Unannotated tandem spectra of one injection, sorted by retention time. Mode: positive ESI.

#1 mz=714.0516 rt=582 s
173.1529 ... 100; 231.1963 ... 81; 269.7219 ... 53; 115.1139 ... 48; 233.1747 ... 43; 175.1318 ... 42; 298.7396 ... 40; 711.5325 ... 40; 328.2616 ... 34; 299.2401 ... 32; 385.7991 ... 29; 710.0149 ... 29; 117.0905 ... 27; 711.5696 ... 25; 270.7244 ... 25; 711.0218 ... 25; 273.1932 ... 24; 564.4041 ... 24; 443.8518 ... 23; 502.3894 ... 23; 301.2175 ... 22; 712.5501 ... 22; 425.3329 ... 21; 241.2034 ... 21; 291.2160 ... 21; 444.8368 ... 21; 628.4477 ... 21; 658.7126 ... 21

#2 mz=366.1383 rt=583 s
366.1387 ... 100; 243.0966 ... 14; 129.9871 ... 12; 148.9786 ... 10; 201.1735 ... 10; 184.1079 ... 9; 184.8830 ... 9; 341.2277 ... 9; 247.0430 ... 9; 287.1556 ... 9; 324.3282 ... 9

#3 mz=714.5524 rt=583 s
173.1547 ... 100; 231.1954 ... 48; 299.2405 ... 33; 234.1792 ... 33; 356.7830 ... 33; 115.1121 ... 30; 291.2165 ... 28; 711.5507 ... 28; 269.7146 ... 25; 385.8053 ... 25; 275.8814 ... 23; 711.0084 ... 23; 327.7622 ... 22; 444.3477 ... 22; 712.4896 ... 22; 712.9988 ... 22; 298.7423 ... 21; 328.2585 ... 19; 342.2423 ... 15; 386.3031 ... 15; 711.4697 ... 15; 270.2241 ... 14; 533.3967 ... 14; 708.7995 ... 14; 711.2043 ... 14; 233.2075 ... 13; 299.7289 ... 13; 503.3690 ... 13

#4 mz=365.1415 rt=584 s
365.1370 ... 100; 158.9712 ... 3; 231.0641 ... 3; 107.9698 ... 3; 197.9662 ... 3; 250.1087 ... 3; 123.9391 ... 2; 149.0200 ... 2; 244.1051 ... 2; 243.1024 ... 2

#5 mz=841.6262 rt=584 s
839.1370 ... 100; 838.6354 ... 89; 841.6187 ... 70; 839.6415 ... 66; 115.1124 ... 17; 173.1535 ... 17; 117.0918 ... 15; 175.1326 ... 10; 830.6216 ... 10; 429.2851 ... 9; 369.2585 ... 9; 727.9960 ... 8; 791.5483 ... 8; 832.6263 ... 8; 185.1319 ... 6; 327.2207 ... 6; 620.4545 ... 6; 231.1976 ... 6; 342.2349 ... 6; 367.7744 ... 6; 756.4882 ... 6; 838.2667 ... 6; 115.0757 ... 5; 116.1142 ... 5; 289.2390 ... 5; 737.4937 ... 5; 278.2409 ... 5

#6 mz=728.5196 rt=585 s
725.5320 ... 100; 726.0343 ... 85; 725.0305 ... 70; 728.5103 ... 29; 726.5313 ... 26; 115.1126 ... 6; 173.1532 ... 5; 243.1737 ... 5; 301.2177 ... 5; 717.0193 ... 5; 371.2354 ... 4; 214.1556 ... 3; 724.5577 ... 3; 231.1949 ... 3; 429.2863 ... 3

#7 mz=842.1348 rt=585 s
839.1365 ... 100; 838.6356 ... 94; 839.6412 ... 87; 840.1476 ... 42; 173.1526 ... 35; 117.0929 ... 24; 115.1118 ... 20; 175.1376 ... 17; 840.4282 ... 15; 311.2245 ... 14; 233.1747 ... 14; 371.2406 ... 14; 617.4125 ... 13; 654.5268 ... 12; 727.4970 ... 12; 837.9528 ... 11; 838.9510 ... 11; 679.4572 ... 10; 727.9771 ... 10; 831.1243 ... 10; 369.2661 ... 9; 838.2003 ... 9; 349.2587 ... 9; 197.1447 ... 8; 218.2136 ... 8; 270.7115 ... 8; 291.2143 ... 8; 311.2897 ... 8

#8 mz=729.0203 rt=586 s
727.5092 ... 100; 725.5319 ... 77; 726.0338 ... 71; 726.5370 ... 38; 725.0302 ... 38; 729.0175 ... 11; 727.0330 ... 9; 115.1119 ... 8; 173.1535 ... 8; 214.1585 ... 6; 231.1961 ... 4; 717.0252 ... 4; 727.1613 ... 4; 429.2762 ... 4; 721.5971 ... 4; 330.2469 ... 3; 301.2174 ... 3; 117.0917 ... 3; 716.5241 ... 3

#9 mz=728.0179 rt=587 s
725.5327 ... 100; 725.0300 ... 96; 726.0307 ... 45; 728.0125 ... 42; 173.1536 ... 7; 724.0565 ... 6; 724.5613 ... 5

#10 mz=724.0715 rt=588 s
722.5518 ... 100; 173.1534 ... 16; 115.1116 ... 10; 174.1565 ... 6; 175.1351 ... 6; 714.0350 ... 6; 714.5358 ... 5; 117.0904 ... 5; 231.1944 ... 4; 234.1814 ... 3

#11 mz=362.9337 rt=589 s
163.0741 ... 100; 158.9655 ... 51; 243.0974 ... 44; 106.0368 ... 36; 105.0332 ... 31; 197.9716 ... 27; 226.9501 ... 20

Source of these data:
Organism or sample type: Homo sapiens
Mass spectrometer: maXis
Material: skin swab
Study: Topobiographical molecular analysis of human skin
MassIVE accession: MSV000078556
